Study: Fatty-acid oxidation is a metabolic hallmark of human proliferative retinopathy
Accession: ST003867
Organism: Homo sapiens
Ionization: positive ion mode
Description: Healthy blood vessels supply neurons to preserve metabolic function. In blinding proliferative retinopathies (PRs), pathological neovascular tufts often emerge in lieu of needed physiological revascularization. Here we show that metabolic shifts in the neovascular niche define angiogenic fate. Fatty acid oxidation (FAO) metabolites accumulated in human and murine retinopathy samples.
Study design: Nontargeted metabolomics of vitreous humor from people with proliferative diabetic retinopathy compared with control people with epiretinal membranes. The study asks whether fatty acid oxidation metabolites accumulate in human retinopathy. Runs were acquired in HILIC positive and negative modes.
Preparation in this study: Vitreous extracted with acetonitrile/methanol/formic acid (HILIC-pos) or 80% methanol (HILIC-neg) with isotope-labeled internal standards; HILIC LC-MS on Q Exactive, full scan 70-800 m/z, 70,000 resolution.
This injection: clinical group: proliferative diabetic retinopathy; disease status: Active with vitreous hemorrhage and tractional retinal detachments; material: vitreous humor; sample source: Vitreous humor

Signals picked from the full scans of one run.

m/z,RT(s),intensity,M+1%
162.050,447,8.0e5,-
114.066,447,5.5e5,-
245.186,447,2.1e5,14
136.048,447,1.8e5,-
171.149,447,1.6e6,-
118.086,447,1.6e6,-
72.081,447,1.5e6,-
132.102,448,8.1e5,-
70.065,448,1.2e5,-
261.144,448,1.1e5,-
126.136,448,7.3e5,-
366.012,449,2.8e5,-
637.962,449,1.6e5,-
501.987,449,7.8e5,8
230.037,449,6.7e5,7
434.000,449,5.1e5,12
437.086,449,4.3e5,11
569.974,449,2.5e5,14
641.048,449,2.0e5,-
773.936,449,1.2e5,-
705.949,449,1.1e5,-
163.053,450,1.1e6,9
573.060,450,4.5e5,15
508.159,450,4.2e5,20
505.073,450,4.0e5,19
644.134,450,3.7e5,18
162.046,450,1.5e5,-
712.121,450,1.2e5,-
709.035,450,1.1e5,-
203.076,450,1.1e5,-
440.172,450,1.1e6,13
576.147,450,4.2e5,20
647.220,450,2.4e5,17
182.985,450,2.3e5,-
715.207,450,2.3e5,27
579.233,450,1.5e5,-
96.081,450,1.5e5,-
786.281,450,1.2e5,-
783.195,450,1.1e5,-
73.084,451,1.3e6,-
516.209,451,2.0e5,23
584.197,451,1.9e5,18
655.270,451,1.8e5,19
723.258,451,1.8e5,37
794.331,451,1.0e5,15
309.161,452,7.5e5,13
448.222,452,6.9e5,16
125.130,452,2.3e5,-
652.184,452,2.3e5,-
79.125,452,1.9e5,-
456.272,452,1.7e5,-
88.112,452,1.6e5,-
587.283,452,1.4e5,-
169.094,452,1.1e5,-
141.066,452,3.1e5,-
445.136,452,1.8e5,17
513.123,452,1.7e5,17
238.088,452,1.6e5,-
317.211,452,1.1e5,-
123.055,452,1.1e5,-
442.050,452,1.0e5,-
385.199,453,2.4e5,12
202.180,453,2.3e5,-
581.111,453,1.8e5,-
141.959,453,1.6e5,-
306.075,453,1.5e6,8
340.259,453,2.0e5,36
510.037,453,1.4e5,-
399.109,453,1.2e5,-
178.024,453,1.2e5,-
102.128,454,1.3e6,7
148.097,454,1.1e6,6
114.091,454,7.0e5,-
192.061,454,4.7e5,7
228.196,454,1.7e5,18
130.086,454,2.0e5,-
328.035,454,1.9e5,-
74.024,454,1.6e5,-
319.165,455,4.1e5,18
250.178,455,3.7e5,16
270.978,455,1.5e5,-
148.087,455,9.9e4,-
171.149,456,1.6e6,-
136.048,456,1.5e5,-
172.094,456,1.3e5,-
226.068,456,1.1e5,-
531.690,456,1.0e5,87
141.000,456,7.0e5,-
118.065,456,6.6e5,-
217.107,456,5.9e5,-
149.023,456,5.5e5,-
166.086,456,1.8e5,11
284.185,456,1.4e5,22
100.112,456,1.3e5,-
300.107,456,1.0e5,-
164.930,457,7.1e5,-
202.068,457,2.5e5,-
322.887,457,1.9e5,-
232.917,457,1.8e5,-
254.899,457,1.8e5,-
144.982,457,8.0e5,-
142.948,457,4.4e5,-
239.149,457,1.3e5,-
122.924,458,9.8e5,-
242.925,458,8.6e5,-
180.904,458,2.5e5,-
174.938,458,1.5e5,-
106.086,458,1.3e5,-
378.900,458,1.3e5,-
446.888,458,1.1e5,-
106.950,459,1.9e5,-
148.060,459,1.6e5,-
120.065,459,1.4e6,-
258.899,459,7.3e5,3
193.998,459,2.0e5,-
410.848,459,1.1e5,-
196.878,460,2.9e5,-
260.186,460,2.6e5,15
342.861,460,1.2e5,-
426.822,460,1.9e5,-
510.783,460,1.9e5,-
122.921,460,1.5e5,-
233.078,460,1.1e5,-
118.123,461,4.4e5,9
190.912,461,1.6e6,2
212.852,461,9.6e5,-
180.003,461,6.5e5,-
442.796,461,6.4e5,7
526.757,461,5.8e5,7
374.808,461,4.8e5,-
174.896,461,4.3e5,-
294.843,461,2.9e5,-
214.850,461,1.9e5,-
360.833,461,1.5e5,-
376.806,461,1.5e5,-
626.692,461,1.3e5,-
79.990,461,1.2e5,-
166.951,461,1.2e5,-
380.774,461,1.0e5,-
458.770,462,1.2e6,5
542.731,462,9.8e5,6
279.938,462,6.1e5,6
165.988,462,5.4e5,-
363.900,462,5.3e5,8
358.834,462,4.7e5,-
210.882,462,1.8e5,-
126.921,462,1.7e5,-
252.045,462,1.4e5,-
610.718,462,1.3e5,-
601.768,462,1.1e5,-
694.679,462,1.1e5,-
531.822,462,1.0e5,-
277.105,462,1.0e5,-
615.784,462,1.0e5,-
179.982,463,5.0e5,-
349.884,463,5.0e5,7
321.131,463,1.1e5,-
255.063,463,1.1e5,-
433.845,463,1.1e5,-
74.060,463,1.2e6,4
102.055,463,7.4e5,4
265.923,463,6.0e5,-
347.926,463,3.0e5,-
104.070,463,2.7e5,-
267.921,463,1.3e5,-
338.976,463,1.1e5,-
151.951,463,1.1e5,-
517.807,463,1.1e5,-
180.003,464,7.5e5,4
333.910,464,3.0e5,-
167.074,464,2.2e5,-
122.927,464,1.2e5,-
88.039,464,3.8e5,-
205.998,464,1.1e5,-
130.086,465,1.5e6,6
562.327,465,3.7e5,30
212.842,465,2.1e5,-
524.371,465,1.3e5,38
150.014,465,1.3e5,-
317.936,465,1.1e5,-
165.988,465,7.6e5,4
118.065,465,5.7e5,-
84.081,465,1.4e5,-
88.112,466,1.8e5,-
280.154,466,3.0e5,17
266.152,467,3.2e5,13
173.092,467,2.8e5,-
211.048,467,2.4e5,-
196.868,467,1.0e5,-
115.086,468,1.7e5,-
304.101,468,1.4e5,-
144.982,468,8.4e5,-
150.077,468,1.3e5,-
188.068,468,1.2e5,-
150.112,469,5.1e5,6
242.925,469,3.0e5,-
104.107,469,2.0e5,-
172.094,469,1.2e5,-
217.107,469,5.5e5,-
164.128,469,1.5e5,-
123.055,470,2.4e5,-
255.097,470,1.9e5,13
249.928,470,1.7e5,-
258.170,470,1.6e5,-
180.894,470,1.0e5,-
301.941,470,5.6e5,6
317.915,470,3.5e5,-
233.954,470,1.4e5,-
360.957,471,5.2e5,7
534.295,471,4.5e5,27
285.967,471,4.3e5,-
276.996,471,4.1e5,7
292.970,471,1.9e5,-
404.000,471,1.4e5,-
539.974,471,1.1e5,-
329.010,471,1.3e6,8
344.983,471,1.3e6,8
496.339,471,5.2e5,26
261.022,471,4.2e5,6
388.026,471,3.8e5,10
518.321,471,1.9e5,24
175.108,471,1.7e5,-
619.056,471,1.4e5,-
635.030,471,1.4e5,-
440.039,471,1.3e5,-
524.000,471,1.3e5,-
508.027,471,1.2e5,-
591.988,471,1.0e5,-
372.052,472,5.2e5,9
662.098,472,1.3e5,-
551.069,472,1.1e5,-
535.095,472,1.1e5,-
313.036,472,7.2e5,8
356.078,472,4.6e5,8
245.048,472,3.6e5,-
424.065,472,1.0e5,-
304.212,474,1.7e5,18
318.191,474,1.3e5,-
245.053,474,7.8e5,9
269.993,474,2.9e5,-
229.079,474,1.5e5,-
146.117,474,1.3e5,-
211.915,474,1.0e5,-
162.149,475,2.0e5,-
268.152,475,1.5e5,-
84.911,475,6.1e5,-
118.061,475,2.8e5,-
86.909,475,2.2e5,-
284.126,475,1.5e5,13
158.964,475,1.2e5,-
156.017,475,1.1e5,-
242.925,476,3.2e5,-
90.977,476,1.6e5,-
180.904,476,1.3e5,-
205.086,476,1.1e5,-
226.951,476,3.2e5,-
241.203,476,1.4e5,32
171.149,477,1.6e6,-
164.920,477,1.0e5,-
100.076,477,5.2e5,-
130.159,477,3.2e5,-
176.029,477,1.7e5,-
207.977,477,1.7e5,-
86.060,477,1.4e5,-
192.003,477,1.4e5,-
134.081,477,1.0e5,-
215.093,478,1.4e6,-
151.951,478,7.7e5,-
135.977,478,6.1e5,-
271.952,478,2.3e5,-
153.949,478,1.0e5,-
120.003,478,7.3e5,-
76.039,478,5.4e5,-
285.004,478,2.7e5,-
300.978,478,2.4e5,-
255.978,478,2.4e5,-
164.930,478,1.6e5,-
142.948,478,1.2e5,-
314.031,478,1.1e5,-
316.952,478,1.1e5,-
247.140,478,1.0e5,-
217.107,479,5.9e5,-
342.026,479,1.4e5,-
223.988,479,1.0e5,-
133.061,479,1.4e6,-
144.982,479,9.1e5,5
358.000,479,1.2e5,-
192.999,480,1.0e6,5
208.972,480,1.0e6,4
90.091,480,7.4e5,-
116.107,480,6.0e5,6
177.025,480,7.9e5,5
147.076,480,7.7e5,-
244.154,480,7.0e5,14
87.055,480,2.9e5,-
155.081,480,1.2e5,-
116.034,480,1.1e5,-
312.999,480,1.1e5,-
133.061,481,1.6e6,4
158.092,481,1.2e5,-
222.988,481,1.3e6,7
114.091,481,1.1e6,6
185.032,481,4.3e5,-
151.048,481,3.7e5,-
327.015,481,1.3e5,-
250.178,481,1.1e5,-
377.023,481,1.1e5,-
413.063,481,1.1e5,-
456.105,481,1.0e5,-
499.111,481,1.0e5,-
152.031,482,9.7e5,-
513.127,482,8.6e5,12
529.100,482,4.6e5,11
345.075,482,4.0e5,-
427.078,482,3.3e5,-
361.049,482,2.9e5,-
443.053,482,2.1e5,-
595.130,482,1.6e5,-
545.074,482,1.1e5,-
681.177,482,2.9e5,-
697.151,482,1.7e5,-
375.065,483,1.6e6,-
131.118,483,1.4e6,6
559.090,483,5.4e5,24
391.039,483,5.3e5,10
155.043,483,4.1e5,-
711.167,483,8.0e5,30
185.029,483,4.7e5,-
360.094,483,4.2e5,-
545.114,483,1.5e5,-
215.089,483,1.2e5,-
214.084,483,1.1e5,-
257.090,484,1.1e5,-
168.006,485,9.8e5,4
166.086,485,5.9e5,-
193.058,485,4.2e5,-
186.029,485,3.0e5,-
224.986,485,2.1e5,-
200.128,485,1.8e5,-
112.039,485,1.1e5,-
148.073,485,1.1e6,-
76.076,485,6.2e5,-
231.145,485,6.0e5,-
129.066,485,3.8e5,-
147.279,485,3.6e5,-
304.175,485,2.4e5,-
376.068,485,2.3e5,-
146.875,485,2.2e5,-
331.092,485,1.7e5,-
576.050,485,1.5e5,-
598.113,485,1.4e5,-
168.810,485,1.3e5,-
647.101,485,1.3e5,-
787.206,485,1.3e5,-
218.110,485,1.2e5,-
226.050,485,1.1e5,-
146.873,485,1.1e5,-
241.116,485,1.0e5,-
443.116,485,1.0e5,-
171.076,486,1.1e6,8
170.055,486,7.5e5,-
102.055,486,4.0e5,-
337.109,486,3.7e5,10
124.037,486,3.2e5,-
169.308,486,2.2e5,-
135.121,486,1.5e5,-
537.097,486,1.3e5,-
169.052,486,1.3e5,-
315.127,486,1.2e5,-
80.049,486,1.1e5,-
524.134,486,1.0e5,-
369.047,486,1.0e5,-
169.055,486,6.1e5,-
171.062,486,5.7e5,-
727.141,486,2.7e5,-
535.129,486,1.6e5,-
561.088,486,1.2e5,-
217.089,486,1.0e5,-
256.118,486,1.0e5,-
106.086,487,8.7e5,-
479.050,487,2.5e5,-
151.044,487,2.2e5,-
705.148,487,1.3e5,-
779.218,487,1.1e5,-
695.193,487,1.5e6,22
114.091,487,7.0e5,-
544.120,487,3.7e5,-
310.999,487,2.6e5,-
196.169,487,1.9e5,-
703.180,487,1.6e5,47
514.087,487,1.3e5,-
203.114,488,2.8e5,-
689.176,488,1.1e5,-
521.125,488,1.1e5,-
377.063,488,1.0e5,-
70.065,488,1.4e6,-
217.107,488,5.6e5,-
218.125,488,1.4e5,-
619.155,488,1.2e5,-
160.023,488,1.0e5,-
